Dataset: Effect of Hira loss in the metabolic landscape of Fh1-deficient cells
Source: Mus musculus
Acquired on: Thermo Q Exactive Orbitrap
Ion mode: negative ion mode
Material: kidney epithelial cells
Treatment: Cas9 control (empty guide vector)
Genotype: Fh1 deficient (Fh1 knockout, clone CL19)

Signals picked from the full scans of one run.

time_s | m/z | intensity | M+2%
12 | 93.035 | 1.1e6 | -
16 | 93.035 | 1.0e6 | -
22 | 101.061 | 2.3e6 | -
35 | 101.061 | 2.5e6 | -
36 | 93.035 | 1.1e6 | -
46 | 139.007 | 9.7e5 | -
50 | 93.035 | 1.1e6 | -
61 | 87.045 | 1.1e6 | -
65 | 172.958 | 1.7e6 | -
70 | 101.061 | 2.2e6 | -
70 | 170.997 | 1.8e6 | 4
70 | 93.035 | 1.1e6 | -
72 | 139.007 | 1.4e6 | -
74 | 819.520 | 1.4e6 | -
75 | 885.552 | 5.0e6 | -
75 | 760.515 | 2.1e6 | 29
75 | 883.536 | 2.0e6 | -
75 | 788.548 | 1.6e6 | -
75 | 810.531 | 1.3e6 | -
75 | 865.505 | 1.3e6 | -
75 | 786.532 | 1.1e6 | -
75 | 861.551 | 1.1e6 | 29
75 | 859.535 | 1.1e6 | -
75 | 465.305 | 9.4e5 | -
76 | 473.284 | 1.5e7 | 5
76 | 747.520 | 2.5e6 | -
76 | 857.520 | 1.3e6 | -
76 | 535.285 | 9.6e5 | -
77 | 339.201 | 2.5e6 | 5
77 | 748.528 | 2.0e6 | -
77 | 746.515 | 1.9e6 | -
77 | 655.424 | 1.6e6 | 9
77 | 421.228 | 1.2e6 | -
79 | 325.185 | 4.4e6 | 5
79 | 722.515 | 2.3e6 | 29
79 | 764.524 | 1.4e6 | -
79 | 309.175 | 1.1e6 | -
80 | 283.265 | 1.0e7 | 2
80 | 265.149 | 9.5e6 | 5
80 | 311.169 | 4.3e6 | 5
80 | 766.542 | 1.7e6 | 15
80 | 297.154 | 1.4e6 | -
81 | 298.944 | 1.3e7 | 4
81 | 255.234 | 1.3e7 | 1
81 | 281.249 | 3.2e6 | 5
81 | 253.218 | 1.5e6 | -
82 | 388.157 | 4.6e6 | 4
82 | 792.542 | 4.0e6 | 19
82 | 820.573 | 3.7e6 | 13
82 | 818.557 | 3.2e6 | -
82 | 846.588 | 2.0e6 | -
82 | 790.525 | 1.6e6 | -
82 | 251.097 | 9.6e5 | -
83 | 293.177 | 3.5e6 | -
83 | 277.182 | 2.2e6 | -
87 | 395.245 | 1.4e7 | 3
87 | 353.050 | 1.0e6 | -
88 | 157.124 | 2.4e6 | -
88 | 763.563 | 1.3e6 | 14
91 | 339.182 | 1.9e6 | -
94 | 237.125 | 4.4e6 | -
94 | 238.109 | 2.7e6 | -
94 | 333.078 | 1.0e6 | -
95 | 129.056 | 6.2e6 | -
95 | 190.055 | 4.2e6 | -
95 | 220.065 | 3.9e6 | -
95 | 236.093 | 3.3e6 | -
95 | 188.093 | 1.9e6 | -
95 | 199.061 | 1.4e6 | -
95 | 160.044 | 9.7e5 | -
96 | 157.051 | 1.2e6 | -
96 | 296.115 | 1.1e6 | -
97 | 183.083 | 3.7e8 | 1
97 | 182.077 | 1.4e7 | -
97 | 139.093 | 8.8e6 | -
97 | 367.173 | 3.2e6 | -
97 | 178.051 | 1.7e6 | -
97 | 184.062 | 1.7e6 | -
97 | 310.130 | 1.5e6 | -
97 | 173.046 | 1.5e6 | -
97 | 215.057 | 1.5e6 | -
97 | 147.030 | 1.4e6 | -
97 | 184.080 | 1.2e6 | -
97 | 282.099 | 1.0e6 | -
98 | 140.072 | 4.4e6 | -
99 | 402.194 | 1.9e6 | -
101 | 218.104 | 3.1e7 | 1
102 | 101.061 | 2.2e6 | -
102 | 437.215 | 1.2e6 | -
105 | 169.099 | 2.9e6 | -
110 | 101.061 | 2.3e6 | -
110 | 139.007 | 1.8e6 | -
111 | 94.981 | 3.0e6 | -
111 | 190.072 | 2.6e6 | -
111 | 75.008 | 1.7e6 | -
113 | 170.997 | 1.8e6 | -
116 | 75.009 | 3.6e7 | -
119 | 172.958 | 1.2e6 | -
119 | 76.012 | 9.6e5 | -
123 | 75.009 | 6.2e7 | -
125 | 143.108 | 1.9e6 | -
128 | 75.009 | 6.9e7 | 1
128 | 101.061 | 2.5e6 | -
128 | 93.035 | 1.2e6 | -
130 | 143.108 | 2.1e6 | -
135 | 248.974 | 1.4e6 | -
138 | 75.009 | 5.8e7 | -
140 | 143.108 | 2.2e6 | -
140 | 93.035 | 1.3e6 | -
141 | 157.124 | 2.4e6 | -
141 | 171.139 | 1.8e6 | -
148 | 75.009 | 1.5e7 | -
148 | 255.234 | 1.5e6 | -
148 | 293.177 | 1.1e6 | -
149 | 157.124 | 2.4e6 | -
149 | 129.056 | 1.9e6 | -
152 | 213.056 | 3.0e6 | -
153 | 239.141 | 1.6e6 | -
153 | 763.563 | 1.6e6 | 12
153 | 381.204 | 1.1e6 | -
154 | 237.125 | 9.9e6 | 1
154 | 238.109 | 2.8e6 | -
154 | 154.088 | 1.5e6 | -
154 | 848.604 | 1.2e6 | 15
154 | 225.077 | 1.1e6 | -
155 | 171.067 | 3.5e6 | -
155 | 101.061 | 3.0e6 | -
155 | 333.078 | 3.0e6 | -
155 | 241.072 | 2.4e6 | -
155 | 436.284 | 1.3e6 | -
155 | 556.327 | 1.2e6 | -
155 | 110.025 | 1.1e6 | -
155 | 213.077 | 1.1e6 | -
156 | 183.083 | 7.9e8 | -
156 | 353.050 | 3.7e7 | -
156 | 182.076 | 3.1e7 | -
156 | 139.093 | 1.8e7 | -
156 | 178.051 | 3.0e6 | -
156 | 199.062 | 2.6e6 | -
156 | 157.051 | 2.2e6 | -
156 | 143.035 | 2.1e6 | -
156 | 87.045 | 1.5e6 | -
156 | 115.040 | 1.4e6 | -
156 | 176.039 | 1.3e6 | -
156 | 121.041 | 1.2e6 | -
156 | 155.035 | 1.2e6 | -
156 | 394.171 | 1.1e6 | -
156 | 134.047 | 1.1e6 | -
159 | 106.041 | 1.5e6 | -
159 | 107.036 | 1.2e6 | -
161 | 168.067 | 5.6e6 | -
166 | 87.009 | 1.2e6 | -
168 | 101.061 | 2.5e6 | -
168 | 93.035 | 1.1e6 | -
173 | 87.009 | 6.6e6 | -
173 | 437.215 | 3.2e6 | 5
174 | 218.104 | 2.9e7 | 1
174 | 89.024 | 5.9e6 | -
174 | 281.100 | 2.6e6 | -
176 | 93.035 | 1.1e6 | -
176 | 129.092 | 1.0e6 | -
179 | 103.999 | 9.3e5 | -
181 | 110.976 | 1.9e6 | -
181 | 139.007 | 1.4e6 | -
183 | 101.061 | 2.4e6 | -
186 | 190.072 | 4.4e6 | -
187 | 89.024 | 1.2e7 | -
188 | 166.018 | 4.6e6 | 4
191 | 89.024 | 1.8e7 | -
191 | 129.039 | 1.5e6 | -
195 | 160.062 | 1.1e6 | -
198 | 181.051 | 9.8e5 | -
199 | 129.039 | 1.6e6 | -
201 | 101.061 | 2.5e6 | -
202 | 157.124 | 2.2e6 | -
202 | 129.092 | 1.1e6 | -
204 | 89.024 | 1.3e8 | 1
205 | 187.042 | 5.3e7 | 1
205 | 186.046 | 1.3e7 | 25
206 | 221.013 | 2.6e6 | -
206 | 270.976 | 1.6e6 | -
206 | 288.987 | 1.4e6 | -
209 | 164.072 | 4.2e7 | -
209 | 128.036 | 3.0e7 | -
209 | 170.997 | 2.6e6 | 4
209 | 101.061 | 2.5e6 | -
209 | 157.124 | 2.2e6 | -
209 | 338.038 | 1.7e6 | 7
210 | 139.007 | 2.3e6 | -
210 | 140.072 | 1.4e6 | -
211 | 121.030 | 9.5e5 | -
213 | 135.067 | 1.5e6 | -
215 | 146.046 | 1.8e6 | -
215 | 93.035 | 1.1e6 | -
217 | 156.964 | 1.5e6 | -
218 | 94.981 | 3.3e6 | -
219 | 302.001 | 2.1e6 | -
220 | 129.039 | 1.7e6 | -
226 | 101.061 | 2.4e6 | -
237 | 115.077 | 2.9e6 | -
237 | 279.060 | 1.1e6 | -
238 | 157.124 | 2.4e6 | -
239 | 130.087 | 5.0e7 | 1
239 | 302.001 | 3.5e6 | -
240 | 128.036 | 2.5e8 | 1
240 | 217.083 | 9.4e6 | 1
240 | 257.079 | 3.3e6 | -
240 | 91.022 | 2.0e6 | -
240 | 339.124 | 1.5e6 | 4
241 | 93.035 | 1.2e6 | -
242 | 176.057 | 2.1e6 | -
244 | 139.007 | 1.8e6 | -
245 | 155.010 | 1.0e6 | -
245 | 111.020 | 9.6e5 | -
249 | 87.045 | 1.1e6 | -
250 | 115.077 | 2.9e6 | -
250 | 121.030 | 9.8e5 | -
252 | 93.035 | 1.2e6 | -
253 | 115.004 | 1.0e6 | -
257 | 101.061 | 2.4e6 | -
259 | 187.073 | 1.9e6 | 5
259 | 129.092 | 1.0e6 | -
260 | 130.088 | 4.5e7 | -
261 | 115.004 | 3.2e6 | -
261 | 237.125 | 2.0e6 | -
262 | 146.046 | 1.5e7 | 10
267 | 101.061 | 2.4e6 | -
269 | 170.997 | 2.5e6 | -
271 | 124.992 | 1.6e6 | -
273 | 189.041 | 1.5e6 | -
273 | 192.034 | 1.1e6 | -
275 | 148.044 | 1.8e7 | 4
275 | 322.010 | 3.9e6 | -
277 | 139.007 | 2.9e6 | -
278 | 170.997 | 3.0e6 | -
285 | 101.061 | 2.4e6 | -
287 | 94.981 | 3.0e6 | -
287 | 129.092 | 1.1e6 | -
290 | 101.061 | 2.2e6 | -
294 | 203.083 | 8.0e6 | -
305 | 157.026 | 1.5e6 | -
312 | 151.026 | 2.9e6 | -
316 | 91.022 | 2.0e6 | -
317 | 101.061 | 2.5e6 | -
323 | 130.088 | 1.2e6 | -
324 | 101.061 | 2.3e6 | -
330 | 94.981 | 3.1e6 | -
335 | 101.061 | 2.5e6 | -
335 | 93.035 | 1.1e6 | -
336 | 116.072 | 2.3e7 | -
337 | 172.958 | 2.1e6 | -
340 | 124.122 | 1.1e7 | 1
343 | 87.045 | 1.0e6 | -
349 | 93.035 | 1.1e6 | -
356 | 101.061 | 2.3e6 | -
358 | 151.061 | 2.7e6 | 1
360 | 80.917 | 1.1e6 | -
360 | 78.919 | 9.6e5 | -
364 | 93.035 | 1.1e6 | -
365 | 101.061 | 2.5e6 | -
365 | 114.056 | 2.5e6 | -
365 | 129.092 | 1.0e6 | -
366 | 80.917 | 2.1e6 | -
371 | 94.981 | 2.7e6 | -
372 | 80.917 | 2.4e6 | -
375 | 254.883 | 2.4e6 | -
375 | 252.885 | 2.3e6 | -
375 | 78.919 | 2.2e6 | -
375 | 93.035 | 1.1e6 | -
386 | 166.055 | 1.2e7 | -
386 | 94.981 | 2.9e6 | -
386 | 93.035 | 1.1e6 | -
386 | 87.045 | 1.1e6 | -
387 | 101.061 | 2.4e6 | -
391 | 129.092 | 1.0e6 | -
395 | 93.035 | 1.1e6 | -
397 | 169.834 | 1.1e6 | -
398 | 96.970 | 4.4e6 | -
398 | 98.967 | 1.7e6 | -
398 | 167.837 | 1.0e6 | -
402 | 132.868 | 1.4e6 | -
402 | 134.895 | 1.1e6 | -
408 | 89.024 | 1.9e6 | -
409 | 367.106 | 7.7e6 | 3
409 | 101.061 | 2.0e6 | -
410 | 96.970 | 1.3e7 | -
410 | 179.056 | 3.6e6 | -
410 | 366.110 | 2.1e6 | -
416 | 215.033 | 7.9e7 | 35
419 | 361.008 | 3.0e6 | 6
420 | 319.007 | 2.7e6 | 35
420 | 282.034 | 1.3e6 | -
421 | 96.970 | 1.4e7 | -
421 | 283.030 | 4.6e6 | 3
421 | 417.181 | 1.5e6 | 33
422 | 98.967 | 5.2e6 | -
423 | 180.067 | 1.1e7 | -
423 | 209.935 | 1.3e6 | -
424 | 208.935 | 1.4e7 | 41
424 | 288.910 | 1.3e6 | -
425 | 94.981 | 1.5e6 | -
427 | 135.030 | 3.7e6 | -
427 | 101.061 | 1.5e6 | -
428 | 96.970 | 1.6e7 | -
428 | 246.058 | 1.2e7 | 40
428 | 286.913 | 2.8e6 | -
428 | 312.909 | 1.7e6 | 42
428 | 196.065 | 1.6e6 | -
428 | 330.920 | 1.4e6 | 40
428 | 232.925 | 1.3e6 | -
428 | 216.044 | 1.0e6 | -
428 | 129.033 | 1.0e6 | -
429 | 169.099 | 4.0e6 | -
429 | 172.958 | 9.9e5 | -
431 | 132.868 | 1.0e6 | -
436 | 92.928 | 1.4e6 | -
437 | 98.967 | 6.4e6 | -
437 | 157.037 | 3.6e6 | -
438 | 198.955 | 9.6e5 | -
439 | 166.055 | 2.6e6 | -
439 | 105.019 | 9.4e5 | -
443 | 96.970 | 1.9e7 | -
446 | 96.970 | 2.1e7 | -
448 | 105.019 | 2.1e6 | -
450 | 98.967 | 7.7e6 | -
450 | 101.061 | 1.1e6 | -
451 | 129.033 | 1.5e7 | -
451 | 133.052 | 1.2e7 | 1
451 | 128.036 | 8.9e6 | 8
451 | 119.035 | 3.4e6 | -
451 | 117.019 | 1.8e6 | -
451 | 183.083 | 1.6e6 | -
451 | 192.067 | 1.2e6 | -
453 | 105.019 | 2.0e6 | -
455 | 285.046 | 1.0e7 | 11
455 | 284.050 | 2.6e6 | -
455 | 207.069 | 1.3e6 | -
455 | 363.024 | 1.0e6 | -
456 | 217.049 | 1.1e8 | 34
456 | 162.041 | 2.6e6 | -
456 | 101.061 | 1.9e6 | -
457 | 132.868 | 1.5e6 | -
458 | 134.895 | 1.7e6 | -
459 | 169.834 | 1.0e6 | -
460 | 372.141 | 2.9e6 | -
461 | 181.072 | 3.1e7 | 1
461 | 91.022 | 2.0e6 | -
461 | 171.139 | 1.6e6 | -
463 | 101.061 | 2.5e6 | -
464 | 371.137 | 2.3e7 | -
464 | 370.141 | 5.7e6 | -
467 | 129.092 | 1.1e6 | -
468 | 115.077 | 2.8e6 | -
471 | 101.061 | 2.6e6 | -
471 | 157.124 | 2.3e6 | -
472 | 143.108 | 2.1e6 | -
472 | 93.035 | 1.1e6 | -
475 | 167.021 | 2.8e6 | -
486 | 172.958 | 1.3e6 | -
487 | 94.981 | 3.1e6 | -
489 | 166.055 | 1.6e7 | -
493 | 101.061 | 2.3e6 | -
494 | 140.072 | 2.2e6 | -
498 | 245.044 | 1.6e7 | 2
498 | 139.007 | 3.9e6 | -
500 | 101.061 | 2.4e6 | -
503 | 139.007 | 4.7e6 | -
503 | 369.122 | 2.7e6 | -
505 | 119.035 | 1.2e6 | -
506 | 170.997 | 3.5e6 | -
506 | 349.162 | 2.2e6 | -
506 | 260.981 | 1.2e6 | -
506 | 258.983 | 1.2e6 | -
507 | 179.056 | 4.0e6 | -
507 | 89.024 | 3.8e6 | -
507 | 101.061 | 2.3e6 | -
507 | 113.025 | 1.7e6 | -
507 | 359.120 | 1.4e6 | -
507 | 71.014 | 9.7e5 | -
509 | 217.049 | 1.2e6 | -
512 | 191.068 | 9.4e5 | -
514 | 361.008 | 1.7e6 | 7
515 | 139.007 | 5.1e6 | -
515 | 170.997 | 3.6e6 | -
518 | 298.115 | 5.3e7 | 2
518 | 306.101 | 4.5e6 | -
518 | 329.140 | 1.0e6 | -
518 | 305.105 | 1.0e6 | -
520 | 118.051 | 7.4e7 | 1
520 | 72.009 | 1.3e6 | -
522 | 242.052 | 2.1e6 | -
522 | 131.046 | 1.3e6 | -
522 | 136.992 | 9.6e5 | -
524 | 366.110 | 6.4e6 | -
525 | 367.106 | 2.6e7 | 2
526 | 140.072 | 3.0e6 | -
526 | 547.170 | 2.8e6 | 5
526 | 113.025 | 1.9e6 | -
528 | 195.051 | 5.5e6 | -
528 | 89.024 | 4.0e6 | -
